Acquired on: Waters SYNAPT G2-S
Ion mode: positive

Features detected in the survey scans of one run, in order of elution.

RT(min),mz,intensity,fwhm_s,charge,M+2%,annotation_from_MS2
4.15,211.094,2.4e3,12,-,-,
4.28,130.066,1.0e5,20,-,-,
4.28,306.137,2.8e3,15,-,-,
4.28,473.198,2.2e3,12,-,-,
4.28,355.172,2.1e3,15,-,-,
4.34,293.147,2.7e5,20,-,-,
4.34,271.165,1.5e5,16,-,-,
4.34,130.051,3.0e4,16,-,-,
4.34,254.139,1.8e4,16,-,-,
4.34,147.077,1.5e4,16,-,-,
4.34,129.067,1.4e4,16,-,-,
4.34,315.129,1.2e4,16,-,-,
4.34,328.212,1.1e4,16,1,-,
4.34,125.097,1.1e4,16,-,-,
4.34,265.122,4.9e3,16,-,-,
4.34,185.024,4.9e3,16,-,-,
4.34,253.155,4.7e3,20,-,-,
4.34,295.153,3.7e3,16,-,-,
4.34,273.170,2.6e3,12,-,-,
4.34,276.121,2.6e3,16,-,-,
4.34,175.149,2.1e3,16,-,-,
4.40,429.173,4.4e4,12,1,-,C18H30NaO10+
4.40,163.076,4.9e3,20,-,-,
4.40,223.073,3.7e3,28,-,-,
4.40,135.081,2.5e3,15,-,-,
4.48,147.117,2.6e3,16,-,-,
4.48,325.181,1.8e3,33,-,-,
4.53,203.109,2.7e3,12,-,-,
4.53,295.188,2.5e3,25,-,-,
4.53,354.228,2.2e3,16,-,-,
4.53,253.141,2.1e3,23,-,-,
4.61,285.185,1.4e5,13,-,-,C19H25O2+
4.61,430.149,1.2e4,23,-,-,
4.61,330.228,1.1e4,16,-,-,
4.61,286.202,4.5e3,13,-,-,
4.61,291.121,2.9e3,16,-,-,
4.61,145.102,2.7e3,16,-,-,
4.61,131.086,2.5e3,16,-,-,
4.61,155.086,2.4e3,16,-,-,
4.61,157.102,2.3e3,25,-,-,
4.61,128.063,1.9e3,16,-,-,
4.61,107.086,1.9e3,28,-,-,
4.61,273.110,1.8e3,20,-,-,
4.61,191.107,1.8e3,21,-,-,
4.61,143.086,1.8e3,21,-,-,
4.67,333.131,4.8e3,16,-,-,
4.67,328.212,3.9e3,15,-,-,
4.67,229.141,2.0e3,20,-,-,
4.75,163.076,5.8e3,15,-,-,
4.75,181.086,2.6e3,48,-,-,
4.81,121.065,3.9e3,16,-,-,
4.81,195.912,3.2e3,80,-,-,
4.81,307.115,2.1e3,20,-,-,
4.81,207.099,2.0e3,20,-,-,
4.81,190.934,2.0e3,80,-,-,
4.86,330.227,4.1e4,12,-,-,
4.86,369.152,5.9e3,36,-,-,
4.86,193.121,2.8e3,20,-,-,
4.94,303.086,3.4e4,13,-,-,
4.94,267.120,2.1e4,16,1,-,
4.94,209.117,3.0e3,13,-,-,
4.94,203.107,2.8e3,28,1,-,
4.94,325.068,2.8e3,20,-,-,
4.94,283.086,2.1e3,23,-,-,
5.00,265.142,2.5e3,24,-,-,
5.00,297.168,2.3e3,39,-,-,
5.00,180.102,2.1e3,20,-,-,
5.08,113.964,3.2e3,149,-,-,
5.08,305.186,2.6e3,39,1,-,
5.08,177.055,1.9e3,24,-,-,
5.14,191.071,4.8e3,16,-,-,
5.14,137.988,3.1e3,124,1,-,
5.14,195.066,2.0e3,16,-,-,
5.21,286.201,9.1e5,12,1,-,C15H28NO4+
5.21,227.128,2.9e4,15,1,-,
5.21,249.110,4.3e3,12,-,-,
5.21,233.078,1.9e3,15,-,-,
5.27,229.050,6.4e3,12,-,-,
5.33,223.094,2.4e3,15,-,-,
5.41,463.157,3.7e4,13,-,-,
5.41,330.227,1.8e4,12,-,-,
5.41,151.076,1.4e4,13,-,-,
5.41,240.065,3.7e3,24,-,-,
5.41,265.143,3.0e3,20,-,-,
5.60,374.253,3.2e3,20,-,-,
5.68,328.212,5.7e3,15,-,-,
5.68,305.186,3.9e3,15,-,-,
5.74,286.202,4.2e4,12,1,-,
5.74,303.086,7.2e3,20,-,-,
5.74,193.121,3.6e3,28,-,-,
5.74,345.189,3.2e3,25,1,-,
5.74,125.097,2.7e3,28,-,-,
5.74,247.096,2.4e3,20,-,-,
5.74,227.128,1.8e3,20,-,-,
5.79,267.122,2.4e4,28,-,-,
5.79,207.102,6.0e3,24,-,-,
5.79,231.102,2.9e3,28,-,-,
5.79,165.055,2.6e3,15,-,-,
5.79,203.107,2.0e3,20,-,-,
5.87,269.136,5.9e3,24,-,-,
5.87,233.154,3.8e3,28,-,-,
5.87,463.156,2.6e3,20,-,-,
5.93,330.228,8.1e4,17,-,-,
5.93,287.126,2.1e4,17,-,-,
5.93,255.091,8.8e3,20,1,-,
5.93,247.133,5.5e3,17,-,-,
5.93,229.123,5.5e3,21,-,-,
5.93,137.060,5.4e3,20,-,-,
5.93,180.102,5.0e3,17,-,-,
5.93,135.118,3.1e3,24,-,-,
5.93,107.086,3.0e3,28,-,-,
5.93,201.129,2.9e3,24,-,-,
5.93,298.201,2.6e3,25,-,-,
5.93,187.112,2.4e3,28,-,-,
5.93,209.085,2.0e3,28,-,-,
6.01,372.238,7.4e3,12,-,-,
6.07,308.186,5.5e4,25,-,-,
6.07,253.144,5.4e4,17,-,-,
6.07,275.126,2.1e4,20,-,-,
6.07,123.117,1.2e4,17,-,-,
6.07,151.112,5.4e3,33,-,-,
6.07,249.112,5.0e3,17,-,-,
6.07,315.228,4.8e3,17,-,-,
6.07,219.102,3.7e3,20,-,-,
6.07,455.188,2.0e3,17,-,-,
6.15,310.202,1.2e6,24,1,-,
6.15,251.128,2.8e4,24,-,-,
6.15,288.217,2.5e4,37,1,-,
6.15,565.260,2.2e4,20,1,-,
6.15,332.183,9.2e3,24,-,-,
6.15,291.120,6.7e3,15,-,-,
6.15,330.170,6.6e3,15,-,-,
6.15,285.184,4.6e3,20,-,-,
6.15,131.086,3.5e3,15,-,-,
6.15,478.265,3.1e3,15,-,-,
6.15,105.070,2.1e3,57,-,-,
6.15,145.066,1.9e3,15,-,-,
6.21,300.217,2.3e5,12,-,-,C16H30NO4+
6.21,223.170,5.7e3,12,-,-,
6.21,133.102,3.6e3,37,-,-,
6.21,205.159,3.5e3,20,-,-,
6.21,237.111,2.9e3,40,-,-,
6.21,263.126,2.6e3,17,-,-,
6.21,247.095,2.5e3,33,-,-,
6.21,322.200,2.3e3,20,-,-,
6.21,393.224,2.1e3,20,-,-,
6.27,347.222,1.9e4,29,-,-,
6.27,329.212,1.1e4,41,-,-,
6.27,297.168,4.2e3,33,-,-,
6.27,411.162,4.0e3,37,-,-,
6.27,281.173,3.3e3,20,-,-,
6.35,358.259,2.2e4,20,1,-,
6.35,273.110,1.3e4,32,-,-,
6.35,412.284,6.7e3,25,-,-,
6.35,121.102,6.7e3,29,-,-,
6.35,149.096,4.9e3,29,-,-,
6.35,396.271,4.2e3,17,-,-,
6.35,342.228,3.8e3,15,-,-,
6.35,382.259,2.6e3,13,-,-,
6.35,255.210,2.4e3,20,-,-,
6.35,137.060,2.3e3,37,-,-,
6.35,354.228,2.2e3,25,-,-,
6.41,298.141,1.0e4,29,-,-,
6.41,271.206,5.1e3,32,-,-,
6.41,379.246,3.5e3,17,-,-,
6.41,253.195,3.3e3,24,1,-,
6.41,398.254,3.1e3,20,-,-,
6.41,367.136,3.0e3,20,-,-,
6.49,331.227,3.9e4,17,1,-,
6.49,344.243,1.4e4,29,-,-,
6.49,274.144,1.2e4,17,-,-,
6.49,413.177,1.2e4,17,-,-,
6.49,336.217,9.2e3,22,-,-,
6.49,296.125,5.1e3,25,-,-,
6.49,389.229,4.6e3,22,-,-,
6.49,145.102,2.1e3,49,-,-,
6.49,197.081,1.9e3,37,-,-,
6.49,479.202,1.8e3,13,-,-,
6.55,302.233,9.3e5,17,1,-,
6.55,293.172,6.8e4,17,-,-,
6.55,135.117,1.4e4,17,-,-,
6.55,235.169,4.3e3,17,-,-,
6.55,233.116,3.8e3,32,-,-,
6.55,291.157,3.7e3,29,-,-,
6.55,217.159,3.7e3,25,-,-,
6.55,147.117,3.6e3,20,-,-,
6.55,277.106,3.5e3,29,-,-,
6.55,303.196,2.7e3,25,-,-,
6.55,135.081,2.1e3,17,-,-,
6.55,457.220,2.1e3,29,-,-,
6.55,529.260,2.1e3,17,-,-,
6.55,119.086,2.0e3,57,-,-,
6.55,109.102,1.9e3,37,-,-,
6.63,312.217,2.2e5,15,-,-,
6.63,279.193,1.1e5,15,-,-,
6.63,177.055,3.1e3,17,-,-,
6.63,439.193,2.9e3,24,-,-,
6.63,203.180,2.6e3,12,-,-,
6.63,292.158,2.3e3,20,-,-,
6.63,249.148,2.3e3,29,-,-,
6.63,193.122,2.0e3,25,-,-,
6.69,356.243,3.3e4,17,1,-,
6.69,295.152,2.1e4,20,-,-,
6.69,204.087,1.8e4,20,-,-,
6.69,138.056,1.7e4,20,-,-,
6.69,317.135,4.4e3,20,-,-,
6.69,279.158,3.5e3,37,-,-,
6.69,293.136,3.4e3,42,-,-,
6.69,259.132,3.1e3,29,-,-,
6.69,402.283,3.0e3,20,-,-,
6.69,201.127,2.9e3,20,-,-,
6.69,326.233,2.6e3,15,-,-,
6.69,299.128,2.5e3,37,-,-,
6.69,299.200,2.1e3,20,-,-,
6.69,237.185,1.9e3,33,-,-,
6.75,314.232,3.4e5,12,1,-,
6.75,151.076,4.2e4,15,-,-,
6.75,247.133,1.6e4,15,-,-,
6.75,279.157,1.1e4,33,1,-,
6.75,355.263,5.9e3,15,1,-,
6.75,287.126,5.9e3,24,-,-,
6.75,213.146,5.8e3,24,-,-,
6.75,229.122,5.1e3,33,-,-,
6.75,123.081,4.3e3,20,-,-,
6.75,277.141,4.1e3,24,1,-,
6.75,246.111,3.6e3,20,-,-,
6.75,295.188,1.9e3,37,-,-,
6.75,118.066,1.8e3,74,-,-,
6.83,358.259,5.2e5,17,-,-,
6.83,277.178,1.7e4,17,1,-,
6.83,412.283,7.3e3,17,-,-,
6.83,321.168,6.8e3,20,-,-,
6.83,219.174,6.5e3,17,-,-,
6.83,237.148,5.2e3,20,-,-,
6.83,257.116,2.8e3,15,-,-,
6.83,591.314,2.7e3,20,-,-,
6.83,144.991,2.6e3,17,-,-,
6.83,183.119,2.2e3,24,-,-,
6.83,337.252,2.2e3,12,-,-,
6.83,235.131,2.2e3,57,-,-,
6.83,303.157,1.9e3,29,-,-,
6.83,361.236,1.8e3,17,-,-,
6.83,386.289,1.8e3,29,-,-,
6.89,316.248,8.3e4,13,-,-,
6.89,161.133,8.4e3,13,-,-,
6.89,281.172,7.0e3,28,-,-,
6.89,319.188,3.0e3,20,-,-,
6.89,217.122,2.6e3,17,-,-,
6.89,309.204,2.1e3,25,-,-,
6.89,313.161,1.9e3,29,-,-,
6.97,328.248,4.8e4,17,1,-,
6.97,303.170,4.7e4,24,-,-,
6.97,209.117,1.4e4,13,-,-,
6.97,441.209,8.3e3,17,-,-,
6.97,311.145,6.9e3,29,-,-,
6.97,261.110,6.3e3,29,-,-,
6.97,414.300,3.4e3,25,-,-,
6.97,301.154,3.4e3,25,-,-,
6.97,305.173,3.3e3,25,-,-,
6.97,265.179,2.4e3,17,-,-,
6.97,329.174,2.3e3,17,-,-,
7.02,315.176,1.9e4,29,-,-,
7.02,340.248,1.1e4,13,-,-,
7.02,165.091,8.1e3,33,-,-,
7.02,319.149,7.1e3,24,-,-,
7.02,341.250,6.6e3,13,-,-,
7.02,271.205,5.7e3,20,-,-,
7.02,253.195,3.9e3,25,-,-,
7.02,315.120,3.2e3,17,-,-,
7.02,317.211,2.4e3,20,-,-,
7.10,384.275,3.6e3,15,-,-,
7.10,273.147,3.4e3,15,-,-,
7.16,289.179,3.3e3,12,-,-,
7.16,377.229,2.5e3,49,-,-,
7.16,135.081,2.2e3,17,-,-,
7.22,342.264,1.1e4,15,1,-,
7.22,201.165,2.8e3,15,-,-,
7.30,359.220,6.4e4,16,1,5,
7.30,355.264,8.4e3,20,1,-,
7.30,289.142,7.3e3,20,-,-,
7.30,177.092,4.5e3,23,-,-,
7.30,275.162,4.1e3,20,-,-,
7.30,301.217,3.6e3,20,-,-,
7.30,261.146,2.3e3,41,-,-,
7.30,231.138,2.0e3,16,-,-,
7.36,261.183,1.7e4,23,-,-,
7.36,289.217,1.0e4,21,-,-,
7.36,345.241,5.0e3,12,-,-,
7.36,271.188,3.8e3,20,-,-,
7.36,333.204,3.4e3,16,-,-,
7.36,309.204,2.6e3,28,-,-,
7.36,319.190,2.5e3,20,-,-,
7.36,375.251,2.4e3,21,-,-,
7.36,235.170,2.1e3,21,-,-,
7.36,203.181,2.1e3,16,-,-,
7.36,301.179,2.1e3,28,-,-,
7.49,237.149,5.6e3,20,-,-,
7.49,245.079,4.2e3,23,-,-,
7.49,449.251,2.9e3,20,-,-,
7.49,391.246,2.2e3,12,-,-,
7.49,414.300,1.9e3,16,-,-,
7.57,317.175,5.7e3,28,-,-,
7.63,377.263,2.1e5,16,-,-,
7.63,209.117,7.4e3,15,-,-,
7.63,335.220,2.0e3,16,-,-,
7.69,350.255,2.5e3,20,-,-,
7.69,189.165,2.2e3,15,-,-,
7.69,293.209,2.2e3,28,-,-,
7.69,287.160,1.9e3,15,1,-,
7.83,316.321,1.7e4,16,-,-,
7.90,337.235,1.6e4,16,-,-,
7.90,268.264,1.0e4,28,-,-,
7.90,279.232,8.2e3,16,-,-,
7.90,285.204,4.9e3,13,-,-,
7.90,359.217,2.8e3,16,-,-,
7.90,413.266,2.6e3,33,1,-,
7.96,255.211,2.8e4,13,-,-,
7.96,273.222,1.5e4,13,-,-,
7.96,139.989,3.4e3,133,-,-,
7.96,239.162,2.7e3,16,-,-,
7.96,140.069,2.3e3,28,-,-,
7.96,145.102,2.0e3,13,-,-,
8.04,337.105,1.4e4,12,-,-,
8.04,307.189,2.8e3,15,1,-,
8.10,359.240,1.6e4,12,1,-,
8.23,332.331,1.1e4,20,-,-,
8.23,241.178,2.1e3,13,-,-,
8.43,289.154,2.9e4,13,-,-,
8.43,235.170,9.2e3,20,-,-,
8.56,365.135,8.6e4,12,1,-,
8.62,639.374,4.7e3,28,1,-,
8.62,335.219,4.0e3,20,-,-,
8.62,269.209,3.9e3,20,-,-,
8.70,335.125,1.4e4,17,-,-,
8.70,793.472,1.3e4,13,-,-,
8.70,521.969,8.4e3,13,-,-,
8.70,351.099,6.7e3,17,-,-,
8.70,768.981,4.1e3,13,-,-,
8.70,610.356,3.7e3,17,-,-,
8.70,291.229,3.1e3,17,-,-,
8.70,608.705,2.6e3,17,-,-,
8.70,279.193,2.5e3,33,-,-,
8.70,625.031,2.1e3,12,3,-,
8.70,623.379,1.9e3,20,-,-,
8.76,301.141,4.8e4,12,-,-,
8.76,705.419,3.8e4,17,-,-,
8.76,683.405,2.5e4,17,-,-,
8.76,746.967,1.0e4,17,-,-,
8.76,661.393,9.0e3,12,2,-,
8.76,771.459,7.5e3,13,2,-,
8.76,149.023,1.9e3,24,-,-,
8.84,573.342,1.3e4,17,-,-,
8.84,529.315,6.2e3,17,-,-,
8.84,593.378,3.3e3,12,-,-,
8.98,683.433,2.2e4,20,-,-,
8.98,639.406,2.0e4,12,-,-,
8.98,283.224,1.5e4,24,-,-,
8.98,228.233,5.3e3,20,-,-,
8.98,327.250,5.2e3,15,-,-,
8.98,771.485,4.0e3,12,1,-,
9.04,331.224,1.3e4,17,-,-,
9.04,313.214,5.6e3,17,-,-,
9.04,551.355,5.0e3,25,-,-,
9.18,315.230,2.6e3,20,-,-,
9.23,305.245,1.8e3,16,1,-,
9.31,341.266,7.8e4,16,1,-,
9.31,297.240,4.7e4,16,1,-,
9.31,385.292,4.0e4,16,1,-,
9.31,429.318,2.0e4,16,1,-,
9.31,473.345,4.3e3,16,-,-,
9.31,357.239,2.3e3,16,-,-,
9.51,311.256,4.3e4,16,1,-,
9.51,355.282,1.7e4,16,1,-,
9.51,427.246,2.3e3,28,-,-,
9.57,337.235,1.8e4,12,-,-,
9.57,170.097,6.2e3,246,1,-,
9.64,144.102,3.5e3,96,1,-,
9.70,173.079,1.3e4,246,1,-,
9.70,217.105,6.9e3,250,1,-,
9.70,226.952,4.5e3,179,-,-,
9.70,184.889,4.4e3,89,-,-,
9.70,362.926,2.3e3,48,-,-,
9.84,325.271,8.1e3,16,-,-,
9.92,369.297,1.7e4,15,1,-,
9.92,457.348,5.5e3,15,-,-,
10.03,550.627,5.7e3,15,1,-,
10.03,311.126,4.9e3,20,1,-,
10.24,427.339,3.1e3,16,-,-,
10.24,471.365,2.1e3,24,-,-,
10.44,229.141,5.4e3,255,-,-,
10.49,524.358,1.8e3,15,2,-,
10.63,413.266,1.4e4,16,1,-,
10.63,393.297,4.7e3,11,-,-,
10.63,429.240,3.2e3,23,-,-,
11.17,441.297,2.6e3,28,1,-,
12.34,125.083,2.8e3,250,1,-,
12.47,610.183,7.6e3,16,1,46,
13.01,684.203,3.0e3,20,1,45,
13.07,685.434,8.9e3,16,1,-,
13.15,215.126,4.0e3,250,-,-,
